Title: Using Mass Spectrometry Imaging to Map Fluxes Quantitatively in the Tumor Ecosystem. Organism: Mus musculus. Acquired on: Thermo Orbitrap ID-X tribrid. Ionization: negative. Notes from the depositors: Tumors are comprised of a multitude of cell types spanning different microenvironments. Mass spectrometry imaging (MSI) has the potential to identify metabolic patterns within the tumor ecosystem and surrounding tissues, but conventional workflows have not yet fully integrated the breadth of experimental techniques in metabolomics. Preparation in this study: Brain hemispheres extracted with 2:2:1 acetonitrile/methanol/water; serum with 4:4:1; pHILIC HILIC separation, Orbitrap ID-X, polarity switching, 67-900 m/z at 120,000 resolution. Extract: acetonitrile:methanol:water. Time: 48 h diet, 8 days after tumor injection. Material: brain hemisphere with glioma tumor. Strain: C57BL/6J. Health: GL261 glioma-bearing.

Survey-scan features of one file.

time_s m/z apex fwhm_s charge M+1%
780 276.911 1.8e3 25 - -
782 91.030 1.9e3 47 - -
782 399.849 1.8e3 13 - -
784 184.968 1.6e4 10 - -
784 100.985 1.4e4 8 - -
784 95.980 8.4e3 25 - -
784 99.006 7.3e3 8 - -
784 164.978 6.9e3 8 - -
784 96.977 5.8e3 21 - -
784 320.886 5.5e3 17 - -
784 84.991 5.3e3 10 - -
784 346.866 4.3e3 10 - -
784 419.845 3.5e3 6 - -
784 388.858 3.0e3 8 - -
784 558.793 2.5e3 15 - -
784 335.876 2.5e3 8 - -
784 87.045 1.7e3 129 - -
784 100.040 1.6e3 72 - -
784 432.853 1.5e3 17 - -
786 393.864 1.2e4 17 - -
786 373.867 1.0e4 17 - -
786 430.850 9.2e3 23 - -
786 426.850 8.1e3 19 - -
786 122.966 7.7e3 8 - -
786 150.962 7.5e3 8 - -
786 96.988 6.4e3 8 - -
786 536.814 6.2e3 15 - -
786 470.842 5.3e3 21 - -
786 521.823 4.9e3 15 - -
786 446.846 3.7e3 19 - -
786 75.009 2.8e3 17 - -
786 452.831 2.7e3 12 - -
786 146.966 2.7e3 27 - -
786 642.777 2.6e3 13 - -
786 287.900 2.6e3 15 - -
786 256.960 2.0e3 31 - -
786 505.814 1.9e3 12 - -
786 178.928 1.9e3 34 - -
788 140.978 9.5e3 8 - -
788 190.955 7.1e3 8 - -
788 479.831 5.3e3 15 - -
788 179.056 2.5e3 15 - -
788 552.809 1.6e3 19 - -
790 228.928 2.7e4 13 - -
790 334.888 1.0e4 15 - -
790 163.994 9.3e3 8 - -
790 138.999 7.6e3 8 - -
790 228.926 6.0e3 17 - -
790 340.881 5.5e3 19 - -
790 93.000 4.6e3 32 - -
790 334.885 3.9e3 13 - -
790 102.990 2.6e3 10 - -
790 278.900 2.5e3 25 - -
790 101.981 2.1e3 29 - -
790 526.828 1.9e3 15 - -
790 558.797 1.6e3 17 - -
792 236.931 1.6e4 34 - -
792 298.906 1.1e4 27 - -
792 824.719 7.8e3 11 - -
792 280.921 7.2e3 34 - -
792 278.942 5.4e3 23 - -
792 356.904 5.0e3 15 - -
792 107.934 4.7e3 71 - -
792 718.757 3.4e3 15 - -
792 348.388 3.3e3 15 2 51
792 665.775 3.2e3 17 - -
792 482.872 3.0e3 8 - -
792 368.383 2.4e3 11 2 75
792 258.909 2.4e3 21 - -
792 93.009 2.3e3 19 - -
792 228.924 1.8e3 15 - -
792 188.933 1.8e3 17 - -
792 294.892 1.7e3 11 - -
792 355.901 1.5e3 11 - -
793 334.890 1.9e4 9 - -
793 294.898 1.7e4 9 - -
793 268.920 1.5e4 11 - -
793 182.989 1.3e4 15 - -
793 296.919 7.3e3 15 - -
793 294.896 6.0e3 15 - -
793 142.996 5.9e3 11 - -
793 484.851 5.8e3 17 - -
793 171.960 5.1e3 17 - -
793 314.900 4.7e3 15 - -
793 416.899 4.6e3 15 - -
793 559.813 4.4e3 13 - -
793 244.963 4.4e3 17 - -
793 99.043 3.8e3 17 - -
793 143.033 3.8e3 17 - -
793 206.950 3.8e3 17 - -
793 250.940 3.6e3 15 - -
793 228.958 3.5e3 17 - -
793 74.991 2.9e3 33 - -
793 638.781 2.6e3 9 - -
793 771.746 2.5e3 11 - -
793 242.944 2.1e3 27 - -
793 453.850 2.1e3 19 - -
793 277.925 2.1e3 11 - -
793 243.979 2.0e3 11 - -
793 90.971 2.0e3 9 - -
793 654.786 1.9e3 11 - -
793 627.785 1.9e3 15 - -
793 665.783 1.9e3 11 - -
793 127.001 1.8e3 23 - -
793 142.012 1.7e3 21 - -
793 408.883 1.6e3 11 - -
795 84.991 2.7e4 21 - -
795 190.955 2.6e4 13 - -
795 202.953 2.3e4 15 - -
795 270.943 1.9e4 15 - -
795 506.832 1.9e4 15 1 6
795 256.927 1.5e4 13 - -
795 612.795 1.4e4 17 1 15
795 310.935 1.2e4 13 - -
795 364.877 1.1e4 25 - -
795 324.885 1.1e4 25 - -
795 138.999 9.6e3 11 - -
795 269.959 9.1e3 13 - -
795 105.936 9.1e3 33 - -
795 203.987 8.8e3 17 - -
795 376.907 7.9e3 17 - -
795 546.824 7.3e3 17 - -
795 98.022 7.2e3 11 - -
795 718.765 5.4e3 11 - -
795 128.981 5.2e3 15 - -
795 168.973 4.9e3 15 - -
795 256.918 4.8e3 46 - -
795 181.009 4.4e3 17 - -
795 309.951 4.0e3 13 - -
795 182.005 3.7e3 13 - -
795 230.948 3.7e3 13 - -
795 302.903 3.4e3 27 - -
795 402.883 3.1e3 13 - -
795 401.370 2.9e3 15 - -
795 579.812 2.9e3 13 - -
795 638.775 2.7e3 17 - -
795 685.779 2.5e3 11 - -
795 652.793 1.7e3 11 - -
795 388.887 1.7e3 13 - -
795 386.859 1.6e3 13 - -
795 468.856 1.6e3 11 - -
797 99.006 2.9e4 19 - -
797 612.799 1.9e4 9 1 11
797 218.921 1.4e4 23 - -
797 163.994 1.3e4 11 - -
797 173.496 5.9e3 17 - -
797 88.040 5.4e3 31 - -
797 166.994 4.9e3 17 - -
797 99.043 4.6e3 17 - -
797 362.891 4.4e3 11 - -
797 264.926 3.7e3 31 - -
797 268.918 3.7e3 15 - -
797 536.816 3.7e3 9 - -
797 85.029 3.7e3 7 - -
797 416.901 3.6e3 9 - -
797 470.844 3.1e3 9 - -
797 368.384 2.8e3 9 2 64
797 482.873 2.6e3 9 - -
797 75.009 2.5e3 7 - -
797 280.895 2.0e3 17 - -
797 632.792 2.0e3 17 - -
797 295.406 1.8e3 15 - -
797 198.943 1.7e3 38 - -
797 691.760 1.6e3 15 - -
797 134.973 1.5e3 19 - -
799 91.021 1.6e4 7 - -
799 506.835 1.3e4 9 - -
799 824.730 6.2e3 19 - -
799 182.931 5.9e3 9 - -
799 116.959 5.0e3 9 - -
799 160.949 4.5e3 9 - -
799 100.002 4.4e3 21 - -
799 124.983 3.4e3 17 - -
799 320.888 3.4e3 11 - -
799 579.806 2.5e3 11 - -
799 522.864 1.6e3 9 - -
801 98.024 6.2e3 23 - -
801 173.495 6.2e3 17 - -
801 138.940 3.8e3 21 - -
803 116.959 3.0e4 6 - -
803 204.913 2.8e4 8 - -
803 96.978 5.0e3 13 - -
805 350.870 2.5e4 8 - -
805 416.842 1.8e4 8 - -
805 178.934 1.4e4 6 - -
805 355.873 7.2e3 8 - -
805 408.855 6.5e3 6 - -
805 94.993 6.3e3 15 - -
805 180.952 6.1e3 10 - -
805 375.869 5.7e3 6 - -
805 93.019 5.4e3 30 - -
805 456.834 4.5e3 8 - -
805 118.957 4.1e3 8 - -
805 522.809 3.9e3 8 - -
805 500.824 2.3e3 8 - -
805 562.799 1.8e3 8 - -
807 274.887 9.8e3 10 - -
807 432.816 9.8e3 8 - -
807 105.936 9.2e3 19 - -
807 184.929 8.5e3 16 - -
807 288.896 7.8e3 8 - -
807 95.980 7.7e3 10 - -
807 92.022 7.5e3 25 1 9
807 284.899 5.9e3 10 - -
807 206.911 5.6e3 10 - -
807 83.025 5.1e3 25 - -
807 125.900 4.7e3 100 - -
807 246.904 3.7e3 8 - -
807 266.914 3.3e3 10 - -
807 340.859 3.2e3 8 - -
807 272.901 2.2e3 8 - -
807 220.944 2.1e3 10 - -
807 77.970 1.7e3 21 - -
809 326.851 2.3e4 8 - -
809 180.952 2.0e4 10 - -
809 162.947 1.7e4 8 1 8
809 123.902 1.3e4 94 - -
809 95.986 1.1e4 8 - -
809 366.844 1.0e4 8 - -
809 166.936 9.0e3 14 - -
809 126.905 8.9e3 17 - -
809 100.965 8.8e3 8 - -
809 158.970 8.6e3 8 - -
809 114.980 8.0e3 8 - -
809 382.817 6.9e3 8 - -
809 448.789 6.8e3 8 - -
809 234.895 6.4e3 14 - -
809 154.915 5.7e3 8 - -
809 244.932 5.5e3 10 - -
809 304.869 5.0e3 10 - -
809 262.878 4.6e3 8 - -
809 140.940 3.9e3 16 - -
809 220.883 3.3e3 10 - -
809 296.895 3.2e3 10 - -
809 200.942 2.6e3 10 - -
809 74.991 2.3e3 67 - -
809 127.897 2.1e3 49 - -
809 74.968 2.0e3 8 - -
809 179.968 1.8e3 12 - -
809 252.905 1.6e3 10 - -
810 342.825 1.4e4 10 - -
810 72.969 1.2e4 6 - -
810 282.888 4.2e3 10 - -
810 344.823 2.6e3 8 - -
810 412.798 1.5e3 8 - -
812 93.001 3.1e4 10 - -
812 194.908 1.1e4 14 - -
812 144.954 8.5e3 16 - -
812 398.792 3.7e3 10 - -
812 442.782 1.8e3 8 - -
812 196.906 1.6e3 10 - -
812 183.935 1.5e3 10 - -
814 160.948 3.2e4 15 - -
814 358.799 1.7e4 12 - -
814 128.035 1.2e4 19 - -
814 320.843 7.4e3 14 - -
814 278.852 7.4e3 12 - -
814 182.910 6.0e3 8 - -
814 160.953 4.7e3 21 - -
814 156.913 4.6e3 8 - -
814 360.798 4.5e3 12 - -
814 420.801 4.0e3 8 - -
814 139.976 3.8e3 21 - -
814 372.806 3.7e3 14 - -
814 480.739 3.5e3 10 - -
814 414.766 3.4e3 10 - -
814 458.756 3.3e3 10 - -
814 496.714 3.3e3 12 - -
814 322.841 1.9e3 14 - -
816 162.954 6.6e3 8 - -
816 92.022 6.3e3 18 - -
816 240.858 2.9e3 14 - -
816 96.970 1.8e3 12 - -
816 252.867 1.6e3 22 - -
816 113.996 1.6e3 14 - -
816 172.917 1.5e3 24 - -
818 95.986 2.7e4 20 - -
818 114.980 2.6e4 18 - -
818 161.953 1.1e4 14 - -
818 438.773 3.5e3 16 - -
818 512.686 2.8e3 16 - -
818 160.968 1.9e3 20 - -
818 115.976 1.6e3 18 - -
818 488.735 1.5e3 16 - -
820 100.965 2.4e4 20 - -
820 336.818 2.3e4 16 - -
820 158.970 2.2e4 18 - -
820 236.858 2.0e4 14 - -
820 144.954 1.8e4 20 - -
820 374.773 1.5e4 18 - -
820 196.926 1.3e4 18 - -
820 210.882 1.3e4 16 - -
820 112.052 1.1e4 20 - -
820 436.773 1.1e4 18 - -
820 74.968 8.4e3 18 - -
820 338.816 6.6e3 16 - -
820 116.962 5.5e3 21 - -
820 376.771 5.4e3 16 - -
820 474.729 4.4e3 14 - -
820 262.904 4.2e3 20 - -
820 160.954 4.1e3 21 - -
820 430.740 3.8e3 16 - -
820 116.963 3.8e3 25 - -
820 242.895 3.2e3 16 - -
820 258.927 3.1e3 21 - -
820 496.710 2.6e3 20 - -
820 308.833 2.6e3 20 - -
820 97.984 2.5e3 18 - -
820 320.823 2.3e3 16 - -
820 212.880 2.3e3 14 - -
820 514.683 2.0e3 12 - -
820 103.043 1.8e3 31 - -
820 252.893 1.8e3 24 - -
820 476.728 1.7e3 16 - -
820 536.730 1.7e3 18 - -
820 432.737 1.7e3 14 - -
820 128.960 1.5e3 8 - -
820 102.963 1.5e3 23 - -
822 236.856 4.4e3 10 - -
822 636.689 1.5e3 12 - -
826 250.869 1.1e4 26 - -
826 306.835 8.3e3 24 - -
826 88.040 5.8e3 12 - -
826 388.780 4.6e3 18 - -
826 350.825 4.4e3 22 - -
826 298.862 4.4e3 20 - -
826 96.978 3.9e3 21 - -
826 420.799 3.0e3 23 - -
826 160.956 2.3e3 23 - -
826 296.874 2.0e3 24 - -
826 91.024 1.9e3 21 - -
826 101.061 1.7e3 64 - -
826 161.945 1.6e3 23 - -
826 412.826 1.6e3 12 - -
826 160.957 1.6e3 18 - -
826 214.917 1.5e3 32 - -
828 105.936 9.6e3 16 - -
828 214.911 7.8e3 24 - -
828 95.980 7.4e3 32 - -
828 312.869 7.0e3 23 - -
828 83.025 5.9e3 20 - -
828 94.991 5.5e3 14 - -
828 87.009 5.3e3 35 - -
828 90.971 4.9e3 10 - -
828 272.892 4.5e3 28 - -
828 107.934 3.9e3 14 - -
828 75.009 3.1e3 35 - -
828 78.961 2.7e3 16 - -
828 174.962 2.5e3 21 - -
828 116.964 2.4e3 14 - -
828 450.780 2.4e3 12 - -
828 115.040 1.9e3 14 - -
828 174.964 1.8e3 14 - -
828 156.951 1.7e3 21 - -
830 128.035 1.1e4 16 1 9
830 93.019 5.9e3 42 - -
830 134.047 5.8e3 160 - -
830 428.773 1.5e3 23 - -
832 116.928 4.1e3 12 - -
832 464.788 3.3e3 14 - -
832 74.025 2.5e3 18 - -
832 502.745 2.1e3 10 - -
834 290.861 6.4e3 16 - -
834 426.832 5.8e3 14 - -
834 448.814 5.0e3 10 - -
834 204.913 3.5e3 16 - -
834 130.087 3.3e3 46 - -
834 486.770 3.0e3 10 - -
834 356.833 2.4e3 10 - -
834 272.880 1.9e3 12 - -
834 215.937 1.8e3 14 - -
834 334.851 1.5e3 10 - -
836 78.958 2.9e4 8 - -
836 144.975 9.7e3 22 - -
836 133.014 7.2e3 12 - -
836 98.025 4.4e3 41 - -
836 85.030 4.2e3 47 - -
836 102.056 3.8e3 34 - -
836 296.895 3.2e3 14 - -
836 172.958 2.9e3 52 - -
836 154.947 2.0e3 34 - -
836 624.777 1.7e3 10 - -
838 191.020 1.0e4 6 - -
838 156.943 9.9e3 16 - -
838 388.877 8.6e3 16 - -
838 410.859 7.7e3 14 - -
838 274.887 4.7e3 14 - -
838 432.841 4.7e3 16 - -
838 94.979 4.2e3 16 - -
838 252.905 2.3e3 12 - -
838 434.816 2.2e3 10 - -
838 452.815 2.1e3 22 - -
838 412.835 1.6e3 22 - -
840 116.928 8.9e3 16 - -
840 194.906 7.8e3 18 - -
840 138.935 3.6e3 24 - -
840 586.822 3.6e3 18 - -
840 80.965 2.9e3 30 - -
840 179.056 2.2e3 16 - -
840 111.020 2.1e3 20 - -
